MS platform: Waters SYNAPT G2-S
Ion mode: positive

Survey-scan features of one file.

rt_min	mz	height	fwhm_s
9.14	584.474	2.0e3	5
9.14	399.251	1.3e3	5
9.14	451.303	1.2e3	13
9.14	376.319	7.6e2	7
9.14	463.301	7.3e2	6
9.14	466.374	6.6e2	8
9.14	629.504	5.3e2	5
9.14	510.330	3.8e2	15
9.14	909.793	3.7e2	10
9.14	396.211	3.7e2	16
9.17	521.382	1.8e3	48
9.17	357.211	1.2e3	26
9.17	607.461	7.0e2	6
9.17	451.307	5.7e2	11
9.17	601.440	5.5e2	13
9.17	561.366	5.0e2	24
9.17	494.350	4.9e2	28
9.17	354.286	4.4e2	28
9.17	644.495	4.3e2	25
9.19	364.283	1.1e3	3
9.19	477.360	1.0e3	4
9.19	908.707	6.9e2	13
9.19	427.307	5.6e2	19
9.19	457.293	5.3e2	12
9.19	368.425	3.6e2	17
9.20	598.629	2.5e3	18
9.20	325.272	2.2e3	5
9.20	820.652	2.0e3	24
9.20	371.103	9.7e2	7
9.20	355.070	8.7e2	5
9.20	575.103	6.7e2	21
9.20	823.315	6.2e2	16
9.20	575.245	6.2e2	21
9.20	838.660	5.6e2	21
9.20	659.513	4.5e2	6
9.20	781.580	4.2e2	22
9.20	313.187	3.8e2	9
9.20	217.106	3.8e2	44
9.20	476.305	3.7e2	12
9.22	804.603	2.4e3	5
